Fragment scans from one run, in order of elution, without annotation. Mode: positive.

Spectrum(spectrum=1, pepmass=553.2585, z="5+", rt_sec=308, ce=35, peak_list=[(110.0708, 132), (130.0680, 83), (175.0895, 200), (203.0842, 106), (217.0815, 140), (245.0762, 130), (553.2583, 999), (580.0349, 93), (595.9774, 91), (640.8018, 280), (641.0524, 445), (641.3025, 197), (657.9983, 81), (658.5612, 168), (658.8121, 276), (659.0635, 94), (749.0311, 153), (749.3654, 268), (760.4120, 85), (772.7097, 98), (773.0438, 160), (773.3792, 92)])

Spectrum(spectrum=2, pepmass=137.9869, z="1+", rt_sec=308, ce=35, peak_list=[(43.0178, 14), (53.0134, 12), (55.9341, 58), (61.9467, 22), (65.0383, 14), (78.9494, 899), (81.0695, 39), (95.0853, 36), (96.9599, 162), (114.9705, 999), (132.9811, 17), (137.9865, 132)])

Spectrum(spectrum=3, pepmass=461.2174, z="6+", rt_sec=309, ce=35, peak_list=[(110.0708, 476), (136.0613, 999), (149.6007, 290), (149.6104, 431), (149.6207, 399), (149.6303, 245), (348.0695, 293), (447.1538, 376), (458.2150, 692), (458.3813, 735), (458.5492, 764), (458.7161, 394), (493.7510, 280), (494.0020, 228), (526.2629, 353), (548.0211, 267), (548.2723, 330), (562.0246, 542), (562.2757, 839), (562.5265, 573), (562.7750, 299), (580.0352, 241)])

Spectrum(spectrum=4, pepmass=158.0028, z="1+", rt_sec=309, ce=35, peak_list=[(54.9467, 17), (55.9341, 24), (56.9645, 19), (60.9862, 98), (70.0648, 19), (70.9416, 16), (72.9369, 12), (75.9351, 11), (78.9967, 436), (79.9486, 13), (80.9447, 50), (95.0853, 13), (97.0073, 999), (98.9553, 10), (99.0113, 12), (106.9916, 233), (111.9681, 22), (115.9697, 12), (116.9658, 59), (125.0022, 260), (139.9818, 16)])

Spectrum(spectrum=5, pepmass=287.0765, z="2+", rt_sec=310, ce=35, peak_list=[(97.0281, 164), (98.9840, 24), (112.0502, 999), (136.0614, 828), (149.5626, 25), (149.5803, 38), (149.5882, 34), (149.5976, 86), (149.6074, 127), (149.6176, 156), (149.6275, 101), (149.6360, 36), (149.6459, 26), (149.6538, 30), (178.2900, 39), (219.8936, 25), (222.9035, 37), (235.8894, 29), (245.8730, 29), (268.9774, 50), (276.8780, 38), (348.0696, 29)])

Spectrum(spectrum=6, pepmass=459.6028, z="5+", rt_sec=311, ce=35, peak_list=[(110.0712, 801), (175.0900, 378), (217.0819, 355), (245.0769, 343), (318.1118, 248), (447.1544, 404), (456.0009, 678), (456.2012, 667), (456.4014, 484), (459.6028, 541), (501.9065, 406), (502.2405, 268), (544.9207, 387), (545.2547, 309), (573.9310, 445), (574.2652, 360), (592.9382, 999), (593.2723, 764), (593.6064, 437), (616.6169, 479), (616.9513, 405), (756.4099, 260)])

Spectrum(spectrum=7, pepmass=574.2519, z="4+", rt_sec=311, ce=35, peak_list=[(110.0711, 187), (130.0684, 126), (175.0900, 257), (203.0848, 157), (217.0819, 159), (245.0768, 163), (316.1139, 81), (574.2519, 999), (592.9379, 131), (593.2723, 149), (616.6171, 128), (616.9513, 106), (659.3231, 105), (697.9736, 438), (698.3073, 485), (698.6417, 295), (698.9761, 87), (721.6525, 267), (721.9866, 347), (722.3209, 203), (888.9024, 114), (889.4037, 119)])

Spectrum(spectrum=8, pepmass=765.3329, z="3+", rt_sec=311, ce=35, peak_list=[(110.0707, 77), (130.0679, 51), (175.0894, 96), (187.0707, 32), (203.0842, 50), (245.0761, 46), (316.1133, 40), (318.1113, 65), (659.3228, 42), (659.8251, 48), (765.3320, 999), (888.9017, 71), (889.4026, 116), (889.9056, 53), (893.4685, 29), (924.4209, 61), (924.9227, 61), (925.4211, 34), (989.4407, 29), (1046.4541, 35), (1046.9554, 41), (1051.5369, 43)])

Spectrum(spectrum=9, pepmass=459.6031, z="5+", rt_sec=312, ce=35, peak_list=[(110.0710, 970), (175.0898, 386), (217.0816, 448), (245.0767, 383), (318.1117, 308), (447.1539, 405), (456.0001, 746), (456.2006, 958), (456.4011, 666), (459.6025, 384), (501.9059, 457), (502.2399, 378), (544.9197, 390), (545.2535, 322), (573.9303, 496), (574.2644, 432), (592.9377, 879), (593.2720, 999), (593.6060, 453), (616.6165, 411), (616.9508, 500), (756.4089, 260)])

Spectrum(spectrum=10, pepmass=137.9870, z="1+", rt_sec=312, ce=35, peak_list=[(41.0385, 18), (55.9341, 54), (56.9488, 12), (65.0383, 31), (67.0177, 20), (67.0540, 19), (76.0243, 14), (78.9494, 999), (81.0695, 48), (92.0491, 43), (95.0853, 22), (96.9600, 159), (110.0596, 61), (114.9705, 636), (124.9661, 18), (137.9864, 115)])

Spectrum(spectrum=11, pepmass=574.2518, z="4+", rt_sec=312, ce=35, peak_list=[(110.0707, 200), (130.0679, 112), (149.6097, 157), (149.6198, 136), (175.0892, 264), (203.0840, 139), (217.0811, 186), (245.0759, 146), (574.2505, 999), (593.2708, 142), (616.6172, 113), (616.9495, 138), (697.9723, 357), (698.3053, 371), (698.6401, 325), (698.9743, 153), (721.6509, 224), (721.9851, 268), (722.3196, 198), (722.6536, 103), (888.9005, 107), (889.9040, 95)])

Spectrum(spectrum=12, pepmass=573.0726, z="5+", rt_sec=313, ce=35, peak_list=[(110.0711, 143), (130.0684, 113), (175.0900, 212), (203.0848, 99), (217.0819, 168), (245.0768, 138), (573.0724, 999), (586.7921, 113), (587.2934, 99), (629.0005, 97), (665.5693, 290), (665.8201, 344), (666.0707, 317), (683.3287, 176), (683.5795, 253), (683.8296, 225), (782.0536, 154), (782.3882, 175), (782.7222, 147), (805.7332, 127), (806.0671, 154), (806.4011, 127)])

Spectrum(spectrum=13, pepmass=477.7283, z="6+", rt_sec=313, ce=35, peak_list=[(110.0708, 590), (175.0895, 232), (245.0762, 255), (318.1113, 282), (447.1537, 424), (474.7261, 690), (474.8927, 837), (475.0597, 999), (475.2268, 440), (475.3940, 235), (477.7273, 453), (518.5180, 316), (546.2762, 233), (550.7787, 333), (572.5369, 344), (572.7872, 322), (573.0381, 288), (586.7921, 688), (587.0425, 892), (587.2932, 710), (587.5435, 245), (662.3829, 260)])

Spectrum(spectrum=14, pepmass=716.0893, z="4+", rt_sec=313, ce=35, peak_list=[(110.0707, 67), (130.0680, 44), (175.0895, 93), (245.0758, 53), (318.1111, 49), (629.0000, 55), (629.3345, 55), (716.0882, 999), (782.0535, 89), (782.3887, 102), (782.7215, 76), (783.0562, 51), (805.7315, 73), (806.0676, 68), (806.4004, 66), (809.9451, 64), (810.4494, 52), (887.0898, 76), (887.4229, 80), (887.7574, 62), (888.0897, 47), (942.9954, 47)])

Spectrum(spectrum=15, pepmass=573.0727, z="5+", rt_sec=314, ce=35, peak_list=[(110.0708, 411), (130.0680, 230), (175.0895, 551), (203.0841, 225), (217.0815, 386), (245.0762, 329), (573.0724, 215), (587.0426, 349), (605.0525, 304), (629.3334, 204), (665.5687, 298), (665.8197, 999), (666.0706, 781), (666.3204, 350), (683.5796, 550), (683.8294, 539), (684.0802, 279), (782.3884, 617), (782.7224, 387), (806.0675, 501), (806.4009, 396), (810.4473, 204)])

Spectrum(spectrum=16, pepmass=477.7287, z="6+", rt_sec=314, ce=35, peak_list=[(110.0708, 594), (149.6133, 282), (245.0764, 346), (318.1116, 247), (447.1537, 433), (474.7254, 279), (474.8926, 955), (475.0600, 653), (475.2265, 999), (518.7686, 297), (519.0198, 254), (550.7787, 326), (551.0289, 297), (551.2803, 297), (572.7882, 381), (573.0391, 377), (573.2883, 364), (586.7919, 576), (587.0422, 868), (587.2933, 790), (587.5438, 404), (662.3834, 287)])

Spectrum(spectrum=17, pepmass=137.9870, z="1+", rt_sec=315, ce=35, peak_list=[(46.9437, 15), (46.9597, 13), (55.9342, 58), (61.9467, 14), (67.0538, 14), (78.9494, 999), (79.0541, 17), (80.0493, 13), (81.0695, 48), (87.0549, 12), (92.0494, 23), (95.0852, 43), (96.9599, 200), (110.0598, 15), (114.9705, 519), (126.9252, 13), (137.9864, 101)])

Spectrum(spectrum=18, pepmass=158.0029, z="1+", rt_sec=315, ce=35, peak_list=[(42.0336, 19), (43.0177, 15), (46.0286, 20), (54.9467, 25), (55.9341, 41), (60.9862, 226), (63.0018, 45), (67.0541, 19), (70.9416, 21), (72.9369, 22), (75.9352, 15), (78.9496, 16), (78.9967, 999), (80.9447, 77), (93.9456, 15), (95.0853, 16), (97.0072, 881), (98.9553, 22), (106.9915, 578), (111.9679, 22), (116.9657, 55), (125.0021, 250)])

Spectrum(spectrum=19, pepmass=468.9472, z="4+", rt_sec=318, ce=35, peak_list=[(104.0523, 460), (110.0707, 457), (130.0678, 219), (141.0652, 184), (175.0894, 465), (187.0706, 230), (203.0840, 260), (217.0811, 405), (245.0760, 417), (316.1131, 180), (464.6932, 164), (468.9461, 999), (557.5668, 207), (557.9009, 182), (581.2451, 150), (581.5803, 178), (649.7824, 191), (678.2934, 515), (678.7940, 339), (713.8123, 469), (714.3137, 377), (714.8150, 179)])

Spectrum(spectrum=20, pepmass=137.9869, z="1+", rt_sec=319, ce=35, peak_list=[(55.9341, 89), (61.9468, 17), (65.0383, 15), (72.0572, 14), (78.9494, 999), (80.0428, 14), (81.0696, 54), (83.0312, 14), (95.0853, 25), (96.9599, 216), (110.0600, 18), (114.9704, 553), (137.9864, 125)])

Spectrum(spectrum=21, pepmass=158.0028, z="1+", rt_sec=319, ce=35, peak_list=[(41.0385, 17), (43.0177, 17), (44.9914, 20), (54.9466, 22), (55.0541, 19), (55.9342, 27), (56.9645, 26), (58.0649, 16), (60.9862, 249), (63.0019, 35), (70.0649, 21), (75.9350, 39), (78.9967, 999), (80.9447, 74), (95.0852, 18), (97.0072, 958), (98.9553, 26), (106.9916, 500), (111.9681, 21), (116.9614, 16), (116.9658, 57), (125.0021, 252)])

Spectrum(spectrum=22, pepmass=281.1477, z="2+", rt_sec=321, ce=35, peak_list=[(84.0441, 136), (84.0805, 893), (85.0838, 70), (86.0961, 765), (88.0390, 178), (101.0706, 126), (102.0547, 82), (127.0498, 516), (129.1018, 999), (130.1054, 72), (132.1015, 261), (145.0604, 109), (173.0552, 82), (178.2874, 94), (195.1121, 70), (209.0918, 125), (226.1182, 166), (240.1338, 91), (244.1286, 103), (258.1445, 132), (258.6461, 105), (389.2388, 97)])

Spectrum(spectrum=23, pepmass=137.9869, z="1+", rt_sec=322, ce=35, peak_list=[(41.0385, 16), (43.0540, 14), (47.9965, 15), (55.9342, 97), (67.0540, 26), (78.9494, 999), (81.0696, 49), (87.1182, 13), (95.0851, 42), (96.9600, 198), (110.0599, 24), (114.9705, 507), (124.9660, 17), (137.9866, 116)])

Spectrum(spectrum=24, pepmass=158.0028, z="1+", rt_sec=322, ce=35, peak_list=[(43.0177, 16), (44.9914, 13), (55.9341, 27), (56.9646, 25), (57.0697, 16), (60.9862, 195), (63.0019, 32), (67.0539, 20), (70.0648, 28), (72.9369, 15), (75.9351, 40), (78.9967, 999), (80.9447, 56), (95.0853, 15), (97.0073, 841), (98.9553, 17), (106.9915, 492), (116.9614, 11), (116.9657, 45), (125.0021, 208), (139.9818, 16)])

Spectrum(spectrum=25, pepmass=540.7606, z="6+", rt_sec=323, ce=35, peak_list=[(110.0709, 220), (129.1018, 248), (223.1075, 425), (537.7579, 226), (537.9246, 281), (538.0922, 345), (538.2593, 210), (540.7594, 999), (572.5375, 177), (572.7870, 169), (586.7923, 746), (587.0427, 905), (587.2934, 656), (587.5439, 387), (598.6909, 209), (598.8915, 232), (599.0920, 324), (604.5512, 226), (604.8018, 413), (605.0532, 296), (662.3823, 159), (691.3559, 208)])

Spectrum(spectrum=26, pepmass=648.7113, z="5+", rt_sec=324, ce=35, peak_list=[(110.0708, 107), (129.1017, 130), (149.5909, 56), (149.6002, 104), (149.6099, 192), (149.6205, 185), (149.6302, 100), (178.2882, 53), (223.1074, 117), (629.0011, 60), (648.7101, 999), (691.3583, 53), (734.0370, 78), (763.3804, 80), (782.0551, 91), (782.3884, 89), (782.7232, 101), (805.7310, 59), (809.9464, 56), (825.3472, 52), (874.4647, 60), (911.4359, 52)])

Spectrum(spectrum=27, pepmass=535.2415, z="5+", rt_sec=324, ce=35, peak_list=[(110.0711, 304), (129.1021, 292), (223.1077, 450), (413.1757, 146), (531.6382, 165), (531.8392, 315), (532.0398, 303), (535.2404, 533), (573.9308, 174), (574.2645, 176), (592.9379, 999), (593.2720, 983), (593.6061, 506), (593.9400, 173), (606.2751, 187), (606.5252, 347), (606.7761, 231), (616.6163, 379), (616.9509, 418), (617.2849, 215), (696.3008, 151), (825.3422, 232)])

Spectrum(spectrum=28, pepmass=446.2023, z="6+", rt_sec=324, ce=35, peak_list=[(110.0708, 982), (129.1018, 599), (136.0752, 316), (223.1074, 977), (440.7018, 302), (443.2001, 383), (443.3665, 373), (443.5338, 268), (446.2022, 999), (458.2110, 271), (462.7138, 311), (462.9647, 313), (501.9056, 380), (544.9196, 489), (545.2541, 287), (573.9301, 348), (574.2637, 281), (575.2493, 260), (592.9374, 835), (593.2720, 776), (593.6061, 359), (756.4093, 330)])

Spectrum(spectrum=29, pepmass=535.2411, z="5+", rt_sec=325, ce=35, peak_list=[(110.0708, 277), (129.1017, 271), (223.1073, 459), (413.1751, 190), (531.6382, 185), (531.8385, 390), (532.0394, 294), (535.2399, 577), (573.9304, 136), (574.2635, 159), (592.9375, 877), (593.2717, 999), (593.6057, 471), (593.9398, 152), (606.2739, 157), (606.5252, 309), (606.7756, 151), (616.6160, 359), (616.9504, 459), (617.2845, 218), (696.3009, 139), (825.3441, 182)])

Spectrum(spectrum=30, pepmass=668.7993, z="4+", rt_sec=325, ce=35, peak_list=[(110.0708, 97), (129.1016, 214), (149.5583, 36), (149.5758, 41), (149.5949, 64), (149.6032, 133), (149.6131, 214), (149.6232, 156), (149.6325, 77), (149.6418, 49), (149.6503, 36), (178.2903, 52), (223.1071, 140), (509.6432, 40), (510.2379, 53), (581.2702, 36), (659.3217, 70), (664.5428, 44), (668.7986, 999), (860.8927, 61), (889.4012, 107), (1566.6968, 36)])

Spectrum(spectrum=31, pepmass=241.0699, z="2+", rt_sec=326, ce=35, peak_list=[(84.0807, 999), (85.0105, 52), (85.0885, 503), (86.0963, 585), (112.0214, 92), (112.0392, 54), (125.0041, 222), (126.0119, 536), (127.0197, 78), (151.1229, 66), (156.0112, 154), (156.0225, 61), (161.5249, 200), (167.0272, 71), (182.0256, 181), (183.0334, 441), (184.5276, 181), (199.9946, 123), (210.0204, 98), (224.1156, 115), (227.0055, 427), (241.0697, 77)])

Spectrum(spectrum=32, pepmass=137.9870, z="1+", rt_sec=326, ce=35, peak_list=[(55.9342, 114), (57.0698, 16), (61.9467, 19), (67.0540, 20), (69.0694, 14), (72.0882, 15), (78.9495, 999), (79.0539, 19), (81.0697, 40), (92.0492, 18), (93.0606, 17), (96.9600, 229), (110.0596, 18), (114.9705, 643), (137.9866, 106)])

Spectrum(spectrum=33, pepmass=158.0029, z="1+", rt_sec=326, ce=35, peak_list=[(41.0384, 20), (43.0177, 16), (44.9915, 16), (46.0286, 25), (56.9646, 38), (57.0698, 18), (58.0649, 43), (60.9862, 196), (63.0019, 42), (70.0648, 38), (72.9369, 19), (75.9351, 33), (78.9967, 999), (80.9447, 78), (93.9456, 16), (97.0073, 933), (98.0598, 25), (98.9553, 20), (106.9916, 504), (111.9680, 17), (116.9658, 72), (125.0021, 235)])

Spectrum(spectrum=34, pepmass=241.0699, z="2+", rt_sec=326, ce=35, peak_list=[(84.0806, 999), (85.0104, 51), (85.0883, 490), (86.0961, 581), (112.0213, 88), (125.0040, 216), (126.0118, 525), (127.0196, 68), (140.9989, 50), (151.1227, 70), (156.0111, 137), (156.0223, 60), (161.5247, 162), (167.0271, 62), (182.0255, 163), (183.0332, 375), (184.5274, 143), (199.9944, 102), (210.0202, 72), (224.1153, 94), (227.0053, 335), (241.0695, 55)])

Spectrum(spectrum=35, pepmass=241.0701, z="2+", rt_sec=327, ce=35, peak_list=[(84.0805, 999), (85.0838, 206), (85.0883, 473), (86.0916, 94), (86.0961, 550), (87.0994, 114), (112.0212, 69), (125.0038, 178), (126.0116, 427), (127.0150, 74), (128.0074, 95), (156.0109, 118), (162.0260, 98), (182.0253, 128), (183.0329, 296), (184.0364, 95), (185.0287, 160), (199.9941, 79), (224.1152, 78), (227.0050, 202), (228.0079, 105), (229.0010, 133)])

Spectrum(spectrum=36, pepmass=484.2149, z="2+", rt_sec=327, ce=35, peak_list=[(86.0961, 234), (87.0994, 53), (120.0804, 999), (121.0837, 74), (127.0498, 102), (169.0228, 43), (173.0552, 44), (175.1186, 69), (235.1073, 59), (320.1239, 50), (398.1900, 109), (398.6918, 62), (399.0424, 58), (403.2043, 62), (474.2408, 119), (475.2088, 83), (475.7082, 68), (484.2142, 63), (561.2727, 282), (562.2755, 68), (648.3049, 282), (649.3072, 81)])

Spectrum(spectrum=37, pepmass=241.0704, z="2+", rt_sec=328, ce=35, peak_list=[(84.0805, 999), (85.0839, 108), (85.0883, 554), (86.0961, 621), (87.0995, 72), (112.0213, 67), (114.0171, 73), (125.0038, 164), (126.0116, 395), (126.9997, 112), (128.0075, 223), (156.0111, 82), (158.0067, 81), (162.5226, 148), (178.2882, 201), (182.0253, 67), (183.0329, 228), (185.0288, 171), (185.5248, 68), (201.9902, 72), (224.1156, 75), (229.0008, 250)])

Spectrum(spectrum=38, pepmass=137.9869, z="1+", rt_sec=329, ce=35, peak_list=[(55.9342, 135), (61.9469, 23), (67.0540, 26), (78.9494, 999), (81.0695, 48), (96.9600, 225), (114.9704, 588), (128.1067, 19), (137.9864, 135)])

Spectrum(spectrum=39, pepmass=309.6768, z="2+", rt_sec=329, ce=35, peak_list=[(84.0806, 354), (86.0962, 289), (88.0390, 279), (99.0550, 150), (114.0547, 91), (124.0390, 74), (129.1020, 272), (130.0860, 266), (141.0657, 146), (147.1126, 371), (149.5948, 75), (149.6043, 119), (149.6146, 186), (149.6246, 123), (159.0762, 999), (187.0711, 252), (187.1439, 127), (260.1968, 132), (262.1476, 123), (292.1584, 155), (361.2450, 141), (432.2820, 207)])

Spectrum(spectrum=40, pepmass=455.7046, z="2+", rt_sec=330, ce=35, peak_list=[(88.0391, 76), (120.0806, 486), (130.0650, 103), (158.0921, 40), (172.0756, 43), (175.0865, 155), (175.1189, 81), (190.0862, 64), (217.0973, 66), (235.1077, 999), (236.1110, 140), (263.1025, 232), (272.1351, 50), (350.1344, 42), (403.2050, 74), (446.6989, 105), (447.2004, 88), (474.2416, 141), (561.2738, 213), (562.2753, 45), (648.3053, 409), (649.3085, 139)])

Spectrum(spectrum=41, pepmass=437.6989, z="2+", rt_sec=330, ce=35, peak_list=[(74.0599, 216), (87.0552, 186), (88.0392, 93), (110.0711, 379), (133.0606, 999), (179.0926, 50), (217.0817, 91), (225.0982, 113), (234.1083, 179), (304.1039, 68), (322.1143, 92), (340.1247, 135), (362.6664, 51), (409.1461, 101), (419.6878, 178), (420.1877, 92), (427.1566, 141), (437.6983, 58), (522.2297, 73), (540.2402, 56), (623.2769, 52), (641.2876, 55)])

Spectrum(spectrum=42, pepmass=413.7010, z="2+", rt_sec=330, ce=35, peak_list=[(74.0599, 31), (84.0806, 62), (120.0805, 999), (121.0839, 63), (129.1020, 87), (130.0860, 37), (145.0970, 33), (147.1126, 44), (199.0710, 37), (204.1339, 93), (217.0969, 87), (235.1076, 115), (263.1024, 134), (305.1817, 51), (392.2134, 80), (404.6951, 140), (405.1963, 47), (413.7002, 91), (463.2501, 51), (564.2975, 154), (565.3010, 29), (679.3243, 45)])

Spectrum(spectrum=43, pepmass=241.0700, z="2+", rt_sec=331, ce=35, peak_list=[(75.0257, 175), (84.0804, 999), (85.0882, 504), (86.0961, 546), (93.0363, 140), (112.0211, 100), (125.0038, 223), (126.0116, 521), (127.0195, 72), (151.1225, 67), (156.0108, 140), (161.5245, 167), (178.2872, 55), (182.0253, 165), (183.0330, 402), (184.5272, 177), (194.9430, 62), (199.9940, 120), (210.0199, 88), (224.1152, 93), (227.0051, 364), (241.0693, 61)])

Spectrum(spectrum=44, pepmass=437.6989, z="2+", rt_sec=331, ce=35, peak_list=[(74.0598, 197), (86.0961, 50), (87.0550, 189), (88.0390, 92), (110.0709, 380), (133.0603, 999), (134.0638, 52), (207.0873, 47), (217.0815, 82), (225.0979, 110), (234.1081, 181), (322.1144, 96), (340.1246, 129), (409.1458, 93), (419.6880, 94), (420.1879, 122), (427.1570, 104), (428.1593, 48), (522.2294, 56), (540.2407, 49), (641.2878, 60), (724.3237, 50)])

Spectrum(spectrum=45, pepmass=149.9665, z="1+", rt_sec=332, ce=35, peak_list=[(42.0337, 677), (60.9861, 523), (78.9968, 682), (97.0073, 302), (99.0029, 999), (122.0188, 971), (123.1434, 285), (135.8753, 300)])

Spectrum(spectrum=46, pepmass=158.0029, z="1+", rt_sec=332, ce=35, peak_list=[(41.0384, 20), (42.0337, 14), (43.0177, 37), (44.9914, 21), (55.0540, 14), (55.9341, 29), (56.9645, 30), (60.9862, 229), (63.0019, 37), (70.0648, 249), (72.9369, 13), (75.9351, 38), (78.9967, 999), (80.9447, 58), (93.9457, 16), (95.0852, 22), (97.0073, 860), (106.9916, 466), (112.0752, 23), (116.0703, 17), (116.9657, 45), (125.0021, 200)])

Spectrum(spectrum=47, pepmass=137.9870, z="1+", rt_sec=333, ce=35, peak_list=[(46.9842, 15), (51.9627, 14), (54.9633, 15), (55.9342, 146), (76.9981, 18), (78.9494, 999), (81.0696, 31), (92.0490, 17), (96.9600, 208), (110.0596, 19), (114.9705, 580), (137.9863, 105)])

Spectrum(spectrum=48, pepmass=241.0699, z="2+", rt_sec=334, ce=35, peak_list=[(75.0258, 267), (84.0805, 999), (85.0883, 301), (86.0961, 378), (93.0363, 187), (112.0212, 84), (125.0038, 168), (126.0117, 388), (127.0196, 84), (153.5271, 68), (156.0111, 81), (161.5246, 97), (176.9327, 59), (182.0253, 87), (183.0331, 213), (184.5273, 92), (194.9431, 100), (209.0613, 330), (209.5626, 109), (210.0201, 116), (217.9593, 65), (227.0054, 162)])

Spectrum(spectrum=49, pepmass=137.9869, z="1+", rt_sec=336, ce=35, peak_list=[(47.0541, 17), (55.9342, 191), (56.9646, 25), (67.0540, 27), (73.9708, 16), (78.9494, 999), (81.0695, 56), (92.0573, 19), (95.0853, 31), (96.9600, 264), (110.0599, 26), (114.9705, 611), (132.8672, 16), (137.9865, 125)])

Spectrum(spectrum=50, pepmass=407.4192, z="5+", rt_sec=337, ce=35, peak_list=[(110.0709, 125), (123.0673, 109), (129.1017, 256), (136.0752, 54), (154.0493, 766), (168.0649, 382), (169.0727, 614), (175.1185, 78), (178.2863, 48), (232.0633, 241), (288.2026, 123), (345.1045, 591), (400.2131, 56), (400.4145, 72), (403.8159, 872), (404.0165, 999), (404.2171, 485), (404.4177, 202), (407.4185, 106), (412.1603, 62), (417.2446, 82), (717.3859, 64)])

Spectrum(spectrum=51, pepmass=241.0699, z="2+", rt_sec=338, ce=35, peak_list=[(84.0807, 999), (85.0106, 98), (85.0885, 345), (86.0963, 947), (100.0089, 75), (112.0214, 490), (112.0392, 69), (125.0042, 256), (126.0120, 982), (127.0197, 491), (152.0161, 72), (156.0112, 140), (156.0225, 74), (161.5249, 362), (167.0272, 64), (182.0256, 289), (183.0334, 326), (184.5277, 390), (197.1105, 398), (199.9946, 68), (210.0204, 567), (227.0055, 220)])

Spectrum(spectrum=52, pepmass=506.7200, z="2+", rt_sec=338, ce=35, peak_list=[(84.0442, 220), (102.0547, 370), (106.0497, 325), (120.0805, 999), (199.0710, 88), (217.0816, 391), (235.0924, 101), (254.1244, 78), (277.1179, 131), (380.6718, 95), (443.1992, 167), (454.1985, 194), (454.6998, 104), (497.7144, 148), (498.2157, 90), (603.2838, 102), (613.2677, 153), (631.2783, 276), (632.2812, 71), (750.3510, 100), (778.3458, 200), (779.3480, 89)])

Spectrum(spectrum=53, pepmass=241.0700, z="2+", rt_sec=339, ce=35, peak_list=[(84.0805, 999), (85.0838, 267), (85.0883, 356), (86.0961, 935), (87.0995, 218), (112.0211, 437), (125.0038, 232), (126.0117, 748), (127.0150, 157), (127.0196, 344), (128.0074, 147), (149.6030, 151), (149.6131, 218), (149.6232, 168), (162.0258, 130), (182.0253, 161), (183.0328, 206), (185.0290, 180), (197.1103, 266), (198.1137, 128), (210.0201, 413), (211.0233, 147)])

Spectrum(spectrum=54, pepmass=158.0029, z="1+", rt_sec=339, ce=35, peak_list=[(41.0385, 11), (42.0337, 14), (43.0177, 13), (55.9342, 19), (56.9645, 26), (57.0697, 11), (58.0651, 10), (60.9862, 99), (70.0648, 23), (72.9369, 10), (75.9351, 33), (78.9967, 457), (79.9486, 11), (80.9447, 43), (93.9456, 15), (95.0854, 11), (97.0072, 999), (106.9915, 262), (116.9658, 46), (120.0232, 23), (125.0021, 258)])

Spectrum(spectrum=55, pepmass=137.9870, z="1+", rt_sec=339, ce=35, peak_list=[(41.0384, 15), (42.0337, 19), (43.0177, 19), (55.9342, 159), (61.9467, 20), (65.0384, 17), (67.0541, 31), (69.0697, 15), (78.9494, 941), (79.0539, 19), (81.0695, 56), (95.0853, 47), (96.9600, 151), (110.0596, 27), (114.9705, 999), (119.9299, 15), (137.9864, 152)])

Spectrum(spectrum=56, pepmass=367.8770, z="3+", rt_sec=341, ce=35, peak_list=[(84.0804, 292), (86.0960, 396), (88.0389, 186), (129.1019, 233), (130.0647, 176), (132.0804, 179), (141.1017, 213), (149.5890, 97), (149.5979, 149), (149.6077, 248), (149.6180, 269), (149.6278, 164), (156.1016, 80), (159.0911, 625), (170.0594, 149), (201.1227, 985), (206.0442, 118), (361.8722, 110), (367.8763, 581), (428.7425, 125), (437.2553, 999), (437.7570, 456)])

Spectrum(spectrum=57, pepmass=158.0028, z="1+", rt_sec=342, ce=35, peak_list=[(43.0177, 11), (55.9342, 17), (56.9646, 15), (58.0649, 13), (60.9862, 90), (70.0648, 21), (75.9351, 33), (78.9967, 459), (80.9447, 32), (84.0805, 12), (93.9458, 12), (95.0853, 14), (97.0072, 999), (106.9915, 260), (112.0754, 13), (116.9658, 38), (120.0233, 25), (125.0021, 277)])

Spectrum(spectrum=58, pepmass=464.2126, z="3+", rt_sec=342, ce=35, peak_list=[(120.0803, 999), (121.0837, 91), (129.1017, 588), (149.6033, 105), (149.6136, 156), (149.6234, 116), (216.1336, 209), (307.1380, 91), (380.6769, 152), (443.1991, 268), (452.2049, 115), (452.5390, 126), (484.2387, 245), (512.2200, 110), (530.2307, 160), (595.2701, 123), (603.2831, 118), (613.2748, 431), (614.2770, 129), (631.2778, 435), (632.2811, 135), (760.3483, 160)])

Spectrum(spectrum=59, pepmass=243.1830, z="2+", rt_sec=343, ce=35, peak_list=[(58.0650, 14), (62.0599, 95), (67.0541, 18), (70.0650, 14), (81.0697, 147), (84.0806, 75), (85.0647, 13), (95.0854, 29), (102.0912, 999), (103.0945, 34), (116.0276, 12), (123.1167, 274), (124.1200, 21), (125.0040, 15), (126.0119, 101), (128.1068, 41), (144.0225, 58), (178.2860, 18), (184.1695, 14), (243.1829, 527), (302.1962, 174), (303.1996, 22)])

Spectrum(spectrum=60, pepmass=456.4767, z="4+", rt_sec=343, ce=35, peak_list=[(102.0545, 93), (110.0708, 121), (120.0803, 456), (155.0810, 59), (272.6631, 109), (386.8799, 78), (401.1666, 84), (416.2248, 80), (443.7115, 87), (447.2668, 123), (447.7211, 77), (451.9731, 920), (452.2238, 999), (452.4744, 469), (452.7249, 267), (452.9756, 58), (456.4756, 280), (544.3196, 362), (545.3222, 102), (557.7485, 105), (558.2502, 85), (647.2526, 112)])

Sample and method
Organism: Homo sapiens
Instrument: Thermo Orbitrap Fusion Lumos Tribrid
This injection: material: bone marrow serum; time: day 28 after CAR T infusion; method: reversed-phase positive; treatment: CD19 CAR T cell therapy; clinical group: leukemia, short-term responder to CD19 CAR T therapy; outcome: Short term responders
Data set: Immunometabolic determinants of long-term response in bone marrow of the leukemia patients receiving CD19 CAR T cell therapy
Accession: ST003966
